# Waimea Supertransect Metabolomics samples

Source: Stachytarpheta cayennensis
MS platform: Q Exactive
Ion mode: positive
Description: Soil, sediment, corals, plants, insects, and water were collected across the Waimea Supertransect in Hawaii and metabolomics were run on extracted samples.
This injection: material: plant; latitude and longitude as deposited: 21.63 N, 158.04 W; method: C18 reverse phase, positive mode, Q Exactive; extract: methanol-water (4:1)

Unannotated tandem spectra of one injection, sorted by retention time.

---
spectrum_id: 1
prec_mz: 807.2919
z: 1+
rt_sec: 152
mz: [203.053,385.146,387.162,443.116,445.131]
RelativeIntensity: [75,974,230,137,1000]

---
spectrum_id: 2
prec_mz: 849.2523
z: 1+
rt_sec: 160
mz: [165.054,193.050,207.065,215.031,225.076,226.079,229.122,230.126,233.042,247.058,283.078,427.121,445.132]
RelativeIntensity: [140,82,87,64,102,43,48,43,49,62,42,275,1000]

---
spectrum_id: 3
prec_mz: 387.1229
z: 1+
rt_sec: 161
mz: [85.029,109.065,121.065,127.039,137.060,147.044,165.055,175.039,185.042,193.049,207.065,225.075,225.110]
RelativeIntensity: [41,53,44,45,96,51,307,57,84,1000,481,194,615]

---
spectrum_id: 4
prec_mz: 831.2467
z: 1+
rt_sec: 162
mz: [215.031,427.121,427.192]
RelativeIntensity: [106,1000,148]

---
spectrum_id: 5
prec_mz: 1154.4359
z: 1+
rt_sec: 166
mz: [149.060,177.054,191.070,195.065,209.081]
RelativeIntensity: [74,225,290,112,1000]

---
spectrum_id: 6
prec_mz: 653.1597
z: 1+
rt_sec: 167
mz: [158.996,185.011,201.007,219.017,237.027,261.028,265.039,279.038,283.049,307.046,321.049,325.059,363.060,385.081,411.199,451.092,469.101,479.085,487.112,511.112,571.132,607.156]
RelativeIntensity: [403,233,158,582,225,972,162,1000,144,153,732,116,224,260,256,116,525,167,187,179,126,731]

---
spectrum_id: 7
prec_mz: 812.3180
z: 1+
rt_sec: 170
mz: [149.060,177.055,191.070,195.065,209.081]
RelativeIntensity: [68,241,134,130,1000]

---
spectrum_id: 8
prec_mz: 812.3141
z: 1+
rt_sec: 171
mz: [149.060,177.055,191.070,195.065,209.081]
RelativeIntensity: [62,232,125,121,1000]

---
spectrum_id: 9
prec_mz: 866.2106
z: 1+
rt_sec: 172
mz: [177.055,191.070,195.065,209.081,235.977,263.972,266.995,268.002,275.992,294.002,298.013,304.003,307.997,312.028,321.004,322.013,340.023,358.035,410.029,424.046,442.056,520.088]
RelativeIntensity: [184,318,100,1000,96,351,99,77,125,199,113,136,861,133,83,235,160,92,948,70,136,278]

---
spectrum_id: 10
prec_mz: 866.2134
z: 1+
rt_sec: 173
mz: [177.055,191.070,195.065,209.081,235.976,263.972,266.995,268.003,275.992,294.002,298.013,304.002,307.997,312.029,321.005,322.013,334.013,340.024,358.033,410.029,442.058,520.088]
RelativeIntensity: [160,303,73,1000,111,308,70,68,107,162,93,104,755,102,80,203,71,134,78,885,108,246]

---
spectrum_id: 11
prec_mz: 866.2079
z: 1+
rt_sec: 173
mz: [177.054,191.070,195.066,209.081,235.976,263.971,265.987,268.003,275.992,294.002,298.013,304.002,307.997,312.029,321.005,322.013,340.023,358.034,410.029,424.045,442.057,520.088]
RelativeIntensity: [169,293,75,1000,152,295,65,85,121,136,128,88,760,101,75,180,156,89,872,65,128,264]

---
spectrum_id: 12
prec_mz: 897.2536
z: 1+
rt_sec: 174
mz: [199.028,201.008,219.017,223.028,233.013,237.028,241.039,251.022,265.039,283.049,307.048,325.059,325.134,349.060,367.070,377.055,395.066,427.091,429.138,445.101,491.108,491.213]
RelativeIntensity: [100,73,207,151,132,79,72,335,406,519,409,403,95,173,122,236,132,455,83,1000,621,165]

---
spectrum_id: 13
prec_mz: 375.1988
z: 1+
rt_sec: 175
mz: [163.075,164.079,177.055,178.058,213.112,213.147,278.283,280.263,286.237,296.294,304.247,322.274,340.284,358.295,375.198]
RelativeIntensity: [15,9,6,8,27,10,14,6,15,17,14,7,19,103,1000]

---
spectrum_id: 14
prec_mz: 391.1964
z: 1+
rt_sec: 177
mz: [135.117,149.023,163.075,164.078,165.091,167.034,179.107,197.117,211.097,213.146,229.143,373.184,391.193]
RelativeIntensity: [46,927,37,65,39,85,125,329,56,120,42,197,1000]

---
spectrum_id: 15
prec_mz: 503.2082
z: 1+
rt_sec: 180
mz: [363.089,365.105,503.209]
RelativeIntensity: [369,178,1000]

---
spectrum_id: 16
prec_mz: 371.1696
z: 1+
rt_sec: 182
mz: [81.070,85.029,93.070,121.065,133.065,138.136,149.060,159.044,177.055,191.070,192.167,195.065,209.081,339.107,371.167]
RelativeIntensity: [25,17,21,18,29,17,187,45,404,236,21,189,63,18,1000]

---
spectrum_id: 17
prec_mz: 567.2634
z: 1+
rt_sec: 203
mz: [341.193,359.203,387.198,391.193,517.225,535.235,549.252,567.263]
RelativeIntensity: [71,730,33,59,218,99,117,1000]

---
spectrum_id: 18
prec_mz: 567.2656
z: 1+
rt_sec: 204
mz: [167.070,197.151,341.193,355.172,357.188,359.203,373.182,387.199,389.214,391.193,517.225,535.236,549.254,567.264]
RelativeIntensity: [28,39,54,44,37,658,41,34,33,127,213,106,122,1000]

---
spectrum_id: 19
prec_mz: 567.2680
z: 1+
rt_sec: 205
mz: [197.151,341.194,355.172,357.188,359.203,373.182,375.199,387.200,389.215,391.193,517.225,535.236,549.256,567.263]
RelativeIntensity: [52,44,51,41,542,62,22,28,30,142,195,96,93,1000]

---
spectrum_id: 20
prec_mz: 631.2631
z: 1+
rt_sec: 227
mz: [155.031,199.021,217.032,233.027,235.042,243.172,245.187,261.182,403.209,405.224,407.240,419.203,421.219,423.235,435.234,437.206,439.230,453.245,455.224,581.256,599.268,613.247]
RelativeIntensity: [137,211,151,184,326,198,163,541,177,650,819,376,407,856,147,529,374,194,1000,160,134,159]

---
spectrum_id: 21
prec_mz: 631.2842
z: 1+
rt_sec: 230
mz: [85.027,187.148,199.021,201.037,201.163,235.042,243.172,261.182,403.209,405.224,407.240,419.203,421.219,423.235,437.207,439.229,453.245,455.224,581.256,599.266,613.277,631.289]
RelativeIntensity: [37,48,47,46,50,63,39,111,44,250,402,75,88,414,122,80,42,235,50,42,45,1000]

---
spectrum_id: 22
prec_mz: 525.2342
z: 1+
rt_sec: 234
mz: [227.052,243.047,245.063,277.177,287.037,289.052,393.188,395.167,403.208,421.219,437.177,439.157,439.229,445.219,463.230,481.240,489.209,507.219,525.230]
RelativeIntensity: [53,72,60,68,29,39,129,82,39,77,104,39,106,219,404,720,228,465,1000]

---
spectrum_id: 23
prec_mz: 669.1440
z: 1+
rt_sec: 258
mz: [190.062,257.044,285.039,286.047,287.054,461.086,493.112,637.118]
RelativeIntensity: [82,135,47,1000,192,753,123,52]

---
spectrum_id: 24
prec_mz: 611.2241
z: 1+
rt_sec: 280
mz: [81.071,96.922,105.070,107.086,281.831,285.179,314.657,421.221,421.311,439.193,500.156,580.903,593.220,611.217]
RelativeIntensity: [87,58,58,67,63,69,68,72,84,89,74,67,105,1000]

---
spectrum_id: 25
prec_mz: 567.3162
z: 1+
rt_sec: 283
mz: [193.123,233.115,251.125,259.097,283.151,307.151,339.178,469.208,549.265,567.315]
RelativeIntensity: [10,16,29,12,237,32,120,13,44,1000]

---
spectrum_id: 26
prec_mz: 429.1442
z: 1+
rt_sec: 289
mz: [159.044,161.059,175.039,189.054,190.062,191.070,203.053,217.047,221.081,249.072,267.084,337.107,347.091,365.102,397.128]
RelativeIntensity: [191,46,52,221,204,1000,49,378,223,143,70,44,49,216,292]

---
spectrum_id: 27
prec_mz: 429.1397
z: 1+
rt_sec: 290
mz: [159.044,175.039,189.055,190.062,191.070,193.085,199.037,203.053,217.047,221.080,231.062,249.073,267.083,299.123,337.105,365.102,397.127,429.136]
RelativeIntensity: [50,13,61,61,263,15,12,18,138,57,17,52,29,20,14,60,74,1000]

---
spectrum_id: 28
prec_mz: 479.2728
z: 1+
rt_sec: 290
mz: [229.032,251.126,367.136,433.219]
RelativeIntensity: [86,50,254,1000]

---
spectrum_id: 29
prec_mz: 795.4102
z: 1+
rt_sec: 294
mz: [93.071,97.029,185.043,364.944,385.188,467.024,469.204,527.282,549.268,551.279,580.012,611.299,628.531,741.907,777.403,795.412]
RelativeIntensity: [43,51,48,54,55,47,83,141,92,67,55,114,50,50,66,1000]

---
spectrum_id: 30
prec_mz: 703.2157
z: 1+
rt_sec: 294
mz: [104.993,144.987,148.982,172.982,174.997,184.982,202.992,245.003,261.182,288.993,383.180,419.204,441.186,483.196,599.206]
RelativeIntensity: [141,112,422,682,72,305,459,91,445,437,90,61,1000,75,40]

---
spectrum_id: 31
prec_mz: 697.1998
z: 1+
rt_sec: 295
mz: [141.022,148.166,184.976,185.013,193.861,201.995,202.987,259.138,267.127,277.147,305.142,417.158,419.177,435.170,469.441,593.193,611.201,625.318,697.207]
RelativeIntensity: [58,56,63,74,56,52,107,63,141,452,120,1000,90,565,64,116,166,110,323]

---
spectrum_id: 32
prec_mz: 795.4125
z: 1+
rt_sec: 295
mz: [81.071,82.033,109.960,278.253,467.188,485.198,527.281,551.283,611.299,615.002,777.402,795.412]
RelativeIntensity: [48,41,40,44,81,73,201,61,200,51,107,1000]

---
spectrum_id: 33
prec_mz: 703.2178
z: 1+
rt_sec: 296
mz: [104.993,144.988,148.982,172.982,184.982,202.992,217.008,245.003,261.183,288.994,419.205,441.185,483.194]
RelativeIntensity: [87,113,283,469,185,340,43,46,312,309,54,1000,61]

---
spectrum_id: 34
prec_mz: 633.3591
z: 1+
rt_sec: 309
mz: [121.101,251.125,285.086,291.039,349.198,349.239,405.225,477.418,633.360]
RelativeIntensity: [13,16,15,14,290,21,118,15,1000]

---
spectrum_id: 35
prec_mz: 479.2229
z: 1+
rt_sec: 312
mz: [81.070,213.037,229.032,231.047,243.172,271.170,289.177,387.891,433.219,479.219]
RelativeIntensity: [42,153,626,1000,105,40,411,41,325,819]

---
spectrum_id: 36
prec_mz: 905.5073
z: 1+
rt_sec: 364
mz: [77.007,93.100,237.114,253.176,317.734,356.259,457.736,476.216,487.215,513.494,605.244,649.264,659.359,905.507]
RelativeIntensity: [44,47,58,53,51,48,56,57,64,55,101,162,149,1000]

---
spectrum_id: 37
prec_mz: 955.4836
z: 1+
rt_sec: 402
mz: [152.985,321.352,421.132,603.366,631.256,659.358,699.344,887.499,918.484]
RelativeIntensity: [55,59,71,53,206,140,103,1000,58]

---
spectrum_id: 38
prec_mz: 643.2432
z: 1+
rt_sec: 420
mz: [441.193,467.171,468.177,469.190,496.174,555.225,583.219,615.246,643.247]
RelativeIntensity: [169,92,69,48,107,315,1000,84,776]

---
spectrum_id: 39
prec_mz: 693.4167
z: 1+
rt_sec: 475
mz: [81.071,91.040,109.102,210.066,226.952,231.961,243.084,337.280,413.179,521.309,606.231,693.418]
RelativeIntensity: [17,22,25,17,23,17,32,22,146,239,22,1000]

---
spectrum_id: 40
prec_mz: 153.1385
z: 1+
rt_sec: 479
mz: [79.997,88.005,89.002,98.008,100.014,101.012,112.018,117.960,118.968,135.970,140.975,153.139]
RelativeIntensity: [15,8,186,72,11,38,50,66,11,35,16,1000]

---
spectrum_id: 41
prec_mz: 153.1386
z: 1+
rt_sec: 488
mz: [79.997,88.005,89.002,98.008,100.015,101.011,112.018,117.960,118.968,135.970,140.975,153.139]
RelativeIntensity: [9,9,172,64,14,33,42,59,9,31,25,1000]

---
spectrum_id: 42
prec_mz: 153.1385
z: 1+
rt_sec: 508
mz: [79.997,88.005,89.002,98.008,100.015,101.012,112.018,112.087,117.960,135.970,140.975,153.138]
RelativeIntensity: [12,12,153,58,14,38,43,9,55,27,17,1000]

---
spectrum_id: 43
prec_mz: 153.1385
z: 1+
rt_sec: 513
mz: [79.997,88.005,89.002,98.008,100.014,101.012,112.018,112.087,117.960,135.970,140.976,153.139]
RelativeIntensity: [10,6,130,51,7,28,40,9,54,33,13,1000]

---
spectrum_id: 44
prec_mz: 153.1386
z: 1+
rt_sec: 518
mz: [79.997,88.005,89.002,98.008,100.014,101.011,111.092,112.018,112.087,117.960,135.970,140.975,153.139]
RelativeIntensity: [9,7,132,46,7,21,7,29,7,48,21,14,1000]

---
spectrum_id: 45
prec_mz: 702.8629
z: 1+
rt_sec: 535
mz: [90.977,158.964,226.951,362.926,430.913]
RelativeIntensity: [362,458,1000,174,56]

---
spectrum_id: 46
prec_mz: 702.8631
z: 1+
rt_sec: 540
mz: [90.977,158.964,226.951,294.939,362.925,430.913]
RelativeIntensity: [321,512,1000,58,180,61]

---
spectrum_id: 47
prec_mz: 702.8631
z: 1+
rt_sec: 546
mz: [90.977,158.964,226.951,294.939,362.926,430.914]
RelativeIntensity: [372,527,1000,43,242,54]

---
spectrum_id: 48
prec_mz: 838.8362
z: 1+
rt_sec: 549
mz: [90.977,158.964,226.951,294.938,362.926,430.914]
RelativeIntensity: [284,443,1000,50,299,216]

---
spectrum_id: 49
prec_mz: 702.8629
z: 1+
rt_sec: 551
mz: [90.977,158.964,226.951,362.926]
RelativeIntensity: [361,443,1000,186]

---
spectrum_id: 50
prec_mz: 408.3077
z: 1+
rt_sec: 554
mz: [81.019,94.027,108.042,122.058,136.073,150.089,164.105,178.120,192.135,206.151,220.167,221.175,236.162,248.162,250.177,266.172]
RelativeIntensity: [937,365,96,67,125,131,184,171,137,145,49,306,65,92,1000,202]

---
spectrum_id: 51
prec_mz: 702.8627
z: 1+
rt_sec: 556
mz: [90.977,158.964,226.951,362.926,430.914]
RelativeIntensity: [365,480,1000,180,50]

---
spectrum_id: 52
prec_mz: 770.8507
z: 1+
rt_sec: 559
mz: [90.977,158.964,226.951,294.939,362.925,430.914]
RelativeIntensity: [365,477,1000,45,206,104]

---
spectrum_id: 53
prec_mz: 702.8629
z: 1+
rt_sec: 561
mz: [90.977,158.964,226.951,362.925,430.912]
RelativeIntensity: [390,498,1000,215,56]

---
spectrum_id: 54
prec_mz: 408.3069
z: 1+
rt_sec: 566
mz: [81.019,94.027,108.042,122.058,125.858,136.073,150.089,151.096,164.105,178.121,192.136,206.152,220.167,221.175,236.163,248.163,250.177,266.174,310.060]
RelativeIntensity: [955,311,91,97,46,121,136,58,176,149,91,233,61,250,102,135,1000,101,72]

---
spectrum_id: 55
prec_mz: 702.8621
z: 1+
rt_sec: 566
mz: [90.977,158.964,226.951,294.938,362.926,430.913]
RelativeIntensity: [331,466,1000,48,209,56]

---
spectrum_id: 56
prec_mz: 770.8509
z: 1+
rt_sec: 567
mz: [90.977,158.964,226.951,362.926,430.912]
RelativeIntensity: [327,471,1000,270,91]

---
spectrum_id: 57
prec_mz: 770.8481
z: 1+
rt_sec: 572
mz: [90.977,158.964,226.951,362.926,430.915]
RelativeIntensity: [330,386,1000,198,100]

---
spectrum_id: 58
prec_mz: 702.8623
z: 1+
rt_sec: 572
mz: [90.977,158.964,226.951,294.938,362.926,430.913]
RelativeIntensity: [337,449,1000,53,214,47]

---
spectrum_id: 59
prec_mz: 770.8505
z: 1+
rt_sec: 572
mz: [90.977,158.964,226.951,294.939,362.926,430.914]
RelativeIntensity: [348,464,1000,50,221,112]

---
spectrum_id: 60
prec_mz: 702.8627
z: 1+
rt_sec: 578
mz: [90.977,158.964,226.951,294.939,362.926,430.914]
RelativeIntensity: [373,484,1000,52,208,54]

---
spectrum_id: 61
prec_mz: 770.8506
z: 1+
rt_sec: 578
mz: [90.977,158.964,226.951,294.939,362.926,430.914]
RelativeIntensity: [308,427,1000,41,227,101]

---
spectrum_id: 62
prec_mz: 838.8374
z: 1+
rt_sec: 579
mz: [90.977,158.964,226.951,362.926,430.914]
RelativeIntensity: [243,406,1000,212,190]

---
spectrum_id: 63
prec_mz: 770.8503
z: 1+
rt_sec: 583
mz: [90.977,158.964,226.951,362.926,430.913]
RelativeIntensity: [370,437,1000,219,97]
